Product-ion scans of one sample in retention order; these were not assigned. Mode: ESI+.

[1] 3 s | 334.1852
x = [317.133,316.275,299.227,257.198,171.197,169.085,167.056,156.989,149.155,139.058,123.102,115.072,113.108,111.104,109.122,101.082,99.135,97.075]
ab = [100,51,11,11,23,25,14,22,14,10,15,25,28,15,19,31,19,27]

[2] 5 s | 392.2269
x = [375.149,374.242,373.336,357.059,341.211,332.276,329.278,280.187,262.195,171.106,157.046,149.071,123.127,115.125,113.048,111.152,99.035,95.063]
ab = [100,58,9,42,10,10,13,11,13,10,25,17,14,21,28,10,31,9]

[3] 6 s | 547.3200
x = [530.317,529.426,528.731,512.340,511.363,503.220,489.234,487.312,473.272,470.377,459.167,449.112,447.215,417.177,415.266,374.231,361.083,280.326]
ab = [48,100,46,33,18,24,20,29,14,18,24,16,11,47,11,12,12,11]

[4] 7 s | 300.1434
x = [283.170,282.212,281.281,265.197,264.209,258.226,255.210,254.283,240.228,237.224,223.143,212.270,208.160]
ab = [100,42,4,5,5,3,12,7,3,3,4,2,2]

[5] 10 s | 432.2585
x = [416.305,415.260,414.236,398.282,397.350,389.236,387.296,382.291,375.283,373.287,356.187,345.206,335.109,323.085,321.138,319.142,303.254,123.124]
ab = [100,63,5,21,9,5,12,6,11,12,6,10,6,8,10,6,10,8]

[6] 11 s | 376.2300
x = [359.205,358.322,341.199,331.326,325.172,313.275,299.257,215.129,169.132,157.071,141.092,125.122,123.073,115.120,113.090,111.106,99.087,97.085]
ab = [100,26,46,8,6,9,9,6,10,59,9,6,10,10,13,8,42,15]

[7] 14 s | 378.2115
x = [361.179,360.208,343.260,342.252,318.330,315.092,248.205,171.167,157.059,155.161,142.150,141.137,130.988,123.161,115.114,113.084,101.131,99.120]
ab = [86,100,39,17,15,18,34,18,61,20,18,20,14,26,45,41,40,77]

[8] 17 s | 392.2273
x = [375.186,374.258,373.459,357.282,347.379,341.224,332.207,329.180,171.106,157.119,149.015,125.117,123.086,115.130,113.066,111.051,99.059,97.093]
ab = [100,67,21,46,11,13,13,16,12,31,12,11,13,15,28,12,26,19]

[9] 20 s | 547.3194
x = [530.434,529.445,528.680,512.301,511.369,489.314,487.171,471.334,459.287,449.148,427.282,417.193,357.288,343.283,309.291,303.273,271.210,183.114]
ab = [46,100,46,26,11,22,28,10,13,17,13,56,12,11,10,10,10,10]

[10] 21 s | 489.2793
x = [480.897,472.379,471.401,470.328,454.294,453.435,445.350,431.168,429.206,427.302,415.155,401.225,369.224,359.217,305.305,225.021,211.155,123.093]
ab = [91,84,100,16,26,17,20,27,24,9,18,22,16,24,9,9,9,9]

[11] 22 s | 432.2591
x = [416.213,415.171,398.194,397.228,389.383,387.298,382.263,373.089,371.387,345.271,335.151,320.870,319.200,315.163,313.160,275.188,209.177,123.139]
ab = [100,71,20,9,5,7,5,13,5,11,5,13,5,5,9,5,6,7]

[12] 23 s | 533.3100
x = [524.789,516.228,515.292,498.369,497.226,489.262,475.258,473.282,471.242,470.325,459.279,457.292,445.243,435.066,412.722,403.156,343.175,311.131]
ab = [76,81,100,32,14,15,34,39,13,16,15,13,24,23,13,37,18,15]

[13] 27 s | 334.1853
x = [317.169,316.185,299.194,274.203,271.210,215.209,204.138,171.083,169.111,167.106,157.049,149.185,131.112,115.032,113.098,109.132,101.140,99.106]
ab = [100,48,16,10,13,12,10,31,28,13,12,15,11,29,23,13,40,17]

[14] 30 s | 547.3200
x = [538.639,530.362,529.453,528.637,512.327,503.441,501.376,489.313,487.337,485.424,471.293,459.238,449.077,433.148,427.265,417.416,416.808,405.311]
ab = [16,77,100,41,43,28,13,16,31,14,15,19,14,15,23,56,20,13]

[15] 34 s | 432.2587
x = [416.222,415.266,398.220,397.275,389.328,387.238,375.086,373.163,358.320,356.304,345.209,335.196,320.906,315.305,303.206,181.191,123.149,99.082]
ab = [100,84,16,16,11,10,8,14,6,10,9,9,17,6,10,6,6,6]

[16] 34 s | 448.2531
x = [431.233,430.352,413.209,385.318,381.237,371.189,318.234,187.105,169.156,157.097,141.144,125.101,123.040,115.130,113.100,109.037,99.033,97.118]
ab = [100,28,40,11,12,12,43,11,28,17,15,11,17,17,14,14,17,11]

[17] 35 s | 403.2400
x = [386.216,385.217,384.350,368.248,367.017,359.096,358.213,357.323,345.196,343.218,340.224,329.118,326.091,315.111,283.245,273.280,270.947,255.204]
ab = [98,100,16,13,23,15,14,18,13,25,9,25,11,14,27,12,12,14]

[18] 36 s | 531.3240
x = [514.335,513.320,496.267,473.246,471.376,457.367,455.293,443.290,433.206,411.234,401.378,389.287,371.264,341.228,327.231,309.099,269.139,253.248]
ab = [69,100,38,28,26,16,17,37,31,21,43,18,14,16,16,15,19,17]

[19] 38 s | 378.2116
x = [378.213,361.174,360.241,343.258,318.235,248.153,231.131,157.016,142.091,141.063,139.105,123.100,115.053,113.013,111.117,101.092,99.039,97.070]
ab = [47,100,91,38,14,36,20,50,14,39,18,43,65,37,22,24,70,39]

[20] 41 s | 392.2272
x = [375.160,374.243,373.397,357.166,341.174,332.297,329.223,262.162,167.069,157.003,127.106,125.058,123.145,115.056,113.041,111.061,99.115,97.041]
ab = [100,67,11,35,14,10,17,12,11,25,11,12,13,15,29,13,30,17]

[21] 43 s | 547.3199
x = [530.318,529.435,528.709,512.338,503.364,489.320,487.191,484.352,471.273,459.405,449.114,427.171,417.303,415.233,399.242,359.182,341.218,211.157]
ab = [58,100,37,21,21,30,24,15,10,13,20,14,54,11,10,12,10,12]

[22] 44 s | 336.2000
x = [319.236,318.224,301.079,300.257,278.277,276.137,274.178,248.239,222.236,164.119,141.111,138.108,137.112,131.110,123.158,115.140,113.120,101.124]
ab = [33,100,15,17,12,10,5,7,7,5,5,5,7,7,11,9,8,11]

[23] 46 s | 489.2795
x = [480.759,472.267,471.329,470.543,454.249,453.330,445.222,431.141,429.238,425.352,412.181,401.259,369.142,359.319,357.207,285.137,283.143,123.088]
ab = [73,76,100,15,29,15,12,20,22,15,16,23,19,24,11,11,11,15]

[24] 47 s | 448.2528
x = [431.206,430.459,413.076,403.288,397.202,385.263,381.244,371.231,318.205,169.085,157.096,141.125,123.115,115.104,113.048,111.131,109.045,97.116]
ab = [100,30,42,11,9,13,9,14,38,27,17,9,15,14,17,9,13,11]

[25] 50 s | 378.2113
x = [361.167,360.239,343.182,333.264,318.210,248.176,231.191,157.137,142.188,141.161,139.160,125.128,123.078,113.116,101.074,99.022,97.136,85.049]
ab = [100,70,41,14,18,40,19,58,16,29,13,14,31,40,25,72,61,14]

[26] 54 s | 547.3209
x = [530.340,529.460,528.713,512.359,511.298,489.123,487.255,473.307,470.502,459.402,453.315,449.260,447.369,427.322,417.268,359.391,345.313,280.330]
ab = [69,100,53,29,15,31,25,15,21,24,12,14,15,20,65,16,13,14]

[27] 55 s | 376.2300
x = [359.239,358.410,341.123,331.288,313.141,299.242,246.186,169.175,157.071,141.056,125.028,123.105,115.018,113.120,110.980,99.006,97.049,95.070]
ab = [100,19,36,6,6,6,6,8,57,7,5,5,7,11,6,37,11,5]

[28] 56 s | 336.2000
x = [319.277,318.288,301.193,300.185,292.249,290.222,285.269,276.280,273.304,223.196,222.098,218.230,185.157,171.134,164.129,131.129,123.139,99.029]
ab = [49,100,12,15,9,8,9,15,7,6,8,6,8,8,9,8,13,10]

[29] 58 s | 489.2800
x = [480.958,472.323,471.226,454.348,453.449,445.272,443.458,431.404,429.277,425.340,401.326,384.957,371.307,369.195,359.213,299.231,252.830,211.015]
ab = [57,76,100,29,12,10,10,14,27,7,10,7,8,17,12,12,8,10]

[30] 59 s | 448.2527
x = [431.231,430.436,429.417,413.181,403.207,388.294,385.203,371.213,318.202,169.080,157.127,141.047,123.058,115.129,113.062,111.033,109.040,99.076]
ab = [100,38,11,36,10,9,14,15,41,24,17,15,17,15,11,14,15,17]

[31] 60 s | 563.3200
x = [546.317,545.372,544.633,528.241,527.308,519.260,505.224,503.239,487.315,475.294,465.202,449.209,443.218,433.280,393.209,377.186,333.156,319.093]
ab = [47,100,35,33,21,15,28,35,15,29,25,23,23,48,16,12,17,16]

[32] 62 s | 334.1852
x = [317.188,316.292,299.245,276.220,274.261,257.215,187.089,183.166,171.200,169.147,167.133,157.028,149.102,137.173,115.121,113.072,111.127,99.121]
ab = [100,72,24,13,18,10,14,14,38,46,32,27,23,15,22,24,14,31]

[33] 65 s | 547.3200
x = [536.766,530.275,529.392,528.635,512.371,511.480,503.302,489.398,487.308,471.370,470.299,459.324,449.050,427.234,417.316,373.235,359.189,281.324]
ab = [11,50,100,29,31,11,14,16,17,12,10,16,30,16,46,13,11,11]

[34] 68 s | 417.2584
x = [401.240,400.287,383.137,373.010,367.224,358.164,355.258,341.184,211.183,181.172,169.154,157.129,155.056,153.144,141.102,123.096,113.143,99.063]
ab = [100,20,45,11,9,9,13,14,4,6,5,10,5,7,4,8,12,12]

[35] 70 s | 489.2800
x = [480.813,478.003,472.315,471.399,470.743,454.318,453.341,445.242,443.453,431.429,429.244,427.464,401.256,391.056,369.162,359.284,269.095,195.211]
ab = [100,11,65,94,28,20,12,13,11,13,23,11,19,14,15,17,12,10]

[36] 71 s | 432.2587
x = [416.213,415.210,414.450,398.250,397.235,389.334,387.380,375.241,373.322,370.187,359.260,356.246,345.009,335.213,322.830,320.809,303.234,289.235]
ab = [100,76,7,11,10,9,8,9,13,6,6,6,6,6,8,9,6,6]

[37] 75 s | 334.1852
x = [317.165,316.230,299.137,292.338,288.271,271.116,171.119,169.071,167.147,157.130,149.137,131.103,123.026,115.136,113.138,109.149,101.080,97.095]
ab = [100,45,15,11,13,10,31,33,19,22,11,12,14,30,24,16,26,30]

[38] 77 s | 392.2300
x = [375.262,374.291,373.341,357.231,332.224,329.244,262.232,169.140,167.132,157.136,148.984,127.081,125.090,123.055,115.093,113.065,99.070,97.112]
ab = [100,76,22,35,11,15,11,11,12,33,14,14,10,14,11,34,28,17]

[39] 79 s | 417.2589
x = [401.191,400.479,383.269,373.202,358.289,355.270,341.237,288.260,169.086,157.066,153.131,141.145,125.166,123.014,113.114,111.082,99.082,97.070]
ab = [100,29,41,9,7,12,12,6,5,12,5,5,5,6,10,5,14,7]

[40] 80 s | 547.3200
x = [530.372,529.440,528.773,512.322,511.262,503.282,489.302,487.292,473.287,471.352,470.356,459.354,449.111,443.339,417.307,371.198,356.927,329.238]
ab = [78,100,48,38,19,15,21,31,12,18,10,21,21,11,56,11,10,10]

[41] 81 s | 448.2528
x = [431.182,430.403,413.326,412.698,385.320,381.128,371.230,318.168,204.141,187.131,169.106,157.108,141.132,123.096,115.135,109.019,99.019,97.089]
ab = [100,30,33,11,14,9,12,34,9,10,27,16,11,13,19,16,21,17]

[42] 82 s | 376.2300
x = [359.220,358.340,341.205,331.335,313.222,299.190,246.161,171.164,169.055,157.065,141.143,123.085,115.139,113.021,111.067,101.059,99.023,97.080]
ab = [100,21,43,8,10,11,5,5,6,58,8,10,6,11,9,6,42,10]

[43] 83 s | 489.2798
x = [480.921,472.339,471.360,453.519,445.419,444.265,443.282,431.260,429.192,425.280,412.282,401.274,391.159,385.287,369.139,359.217,357.051,345.285]
ab = [70,63,100,10,11,9,12,14,12,11,9,19,13,8,15,18,10,9]

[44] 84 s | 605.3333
x = [588.443,587.512,586.781,570.367,569.103,547.376,545.350,517.385,507.158,505.394,475.245,474.338,419.358,417.344,403.351,305.219,291.118,245.129]
ab = [30,100,68,32,18,17,41,22,18,12,72,13,18,21,14,15,12,13]

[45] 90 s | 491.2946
x = [475.266,474.428,473.357,457.324,439.269,432.373,429.393,425.433,417.201,404.377,362.198,157.077,137.097,125.053,123.104,115.131,113.082,111.068]
ab = [73,100,12,44,10,28,11,9,12,9,43,19,9,9,20,11,12,15]

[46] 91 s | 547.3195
x = [538.708,530.351,529.473,528.729,512.413,511.472,502.786,496.428,489.387,487.311,471.322,459.351,449.145,443.414,417.290,403.359,373.306,343.280]
ab = [9,56,100,48,30,15,9,12,26,23,12,23,16,10,51,13,9,9]

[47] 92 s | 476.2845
x = [460.235,459.290,458.377,442.256,441.181,431.337,419.227,417.188,413.235,403.219,389.328,379.160,377.181,363.154,347.152,345.906,323.187,123.137]
ab = [75,100,14,13,13,12,17,23,7,9,9,6,7,10,17,9,7,10]

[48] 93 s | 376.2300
x = [359.181,358.372,357.389,341.145,331.282,313.225,301.151,299.189,169.094,157.044,140.992,125.067,115.031,113.107,111.099,109.113,99.032,97.074]
ab = [100,20,5,46,6,9,6,8,8,62,6,6,7,10,7,6,42,11]

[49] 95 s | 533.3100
x = [533.306,524.862,516.280,515.299,498.335,497.309,475.242,473.247,456.355,445.311,435.048,429.221,413.275,403.100,360.194,329.227,273.126,123.125]
ab = [79,97,73,100,28,18,23,45,11,20,23,9,15,50,9,11,9,9]

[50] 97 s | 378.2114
x = [361.291,360.327,343.297,332.214,318.102,315.183,248.177,159.090,157.145,141.180,123.138,115.148,113.075,111.047,109.108,101.128,99.040,97.077]
ab = [70,100,17,14,17,23,47,15,54,35,31,34,49,39,17,26,54,63]

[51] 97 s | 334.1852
x = [317.171,316.194,299.092,274.317,257.112,215.199,204.145,171.090,169.192,167.167,157.134,155.172,127.134,123.159,113.154,111.097,101.055,99.006]
ab = [100,44,14,15,11,8,8,23,27,14,11,9,8,13,18,10,26,14]

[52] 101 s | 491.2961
x = [475.301,474.490,473.396,457.255,439.349,432.346,429.437,415.344,404.343,362.260,319.290,157.183,153.191,140.996,139.186,125.078,113.045,111.102]
ab = [50,100,19,24,7,27,9,9,9,35,8,18,8,8,10,7,15,11]

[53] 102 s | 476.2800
x = [459.322,458.402,457.308,441.198,416.316,413.312,401.250,399.299,346.319,329.264,181.106,171.208,157.054,137.078,125.135,123.053,111.108,99.130]
ab = [100,17,7,24,3,5,4,11,10,3,4,3,7,4,3,9,4,5]

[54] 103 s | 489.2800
x = [480.945,472.275,471.380,470.684,454.342,453.337,445.391,444.491,443.352,431.357,429.277,415.188,413.362,412.231,401.327,359.377,282.831,123.057]
ab = [55,70,100,26,26,17,17,18,24,18,24,13,10,17,12,26,14,14]

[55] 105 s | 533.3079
x = [524.853,516.297,515.165,498.273,497.273,489.255,475.280,473.262,459.288,445.308,435.176,413.249,403.314,359.036,345.300,343.164,333.136,329.094]
ab = [65,63,100,31,16,13,22,32,16,17,12,11,36,11,11,12,11,14]

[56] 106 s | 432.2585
x = [416.331,415.249,398.258,397.344,389.385,388.283,387.451,375.287,373.313,371.254,356.173,345.270,331.198,320.944,319.341,313.034,303.255,127.159]
ab = [100,81,12,14,10,6,9,8,18,8,6,8,6,10,6,8,8,6]

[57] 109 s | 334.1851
x = [317.202,316.273,299.279,257.136,215.232,187.122,171.090,169.202,167.198,157.191,131.097,127.164,125.169,113.148,111.144,109.147,99.039,97.095]
ab = [100,59,23,12,15,11,41,34,19,20,17,14,11,47,15,12,20,57]

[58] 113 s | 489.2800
x = [480.810,472.242,471.256,470.358,454.371,445.439,431.341,429.300,426.341,412.293,401.222,369.173,359.319,357.141,299.241,257.943,255.130,137.094]
ab = [50,83,100,16,25,8,16,12,9,8,13,8,14,8,11,7,8,7]

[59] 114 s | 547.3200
x = [530.323,529.427,528.810,512.297,503.297,489.263,487.256,484.912,473.334,459.296,449.079,443.388,427.214,417.307,373.166,361.201,329.140,269.162]
ab = [59,100,71,39,20,28,30,13,13,24,16,14,14,54,12,11,12,13]

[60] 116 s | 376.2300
x = [359.123,358.249,341.184,331.229,313.260,299.173,246.197,181.101,169.032,157.010,141.136,125.005,123.109,115.048,113.014,111.101,99.028,97.049]
ab = [100,14,30,5,6,9,6,5,7,47,5,6,7,8,13,6,43,12]

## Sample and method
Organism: Homo sapiens
Acquired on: LTQ Velos ETD
Study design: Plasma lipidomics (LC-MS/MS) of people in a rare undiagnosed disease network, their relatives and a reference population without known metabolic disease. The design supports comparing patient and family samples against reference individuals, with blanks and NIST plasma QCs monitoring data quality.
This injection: material: blood plasma; clinical group: reference population, no known metabolic disease; method: LC-MS/MS lipidomics positive mode
Study: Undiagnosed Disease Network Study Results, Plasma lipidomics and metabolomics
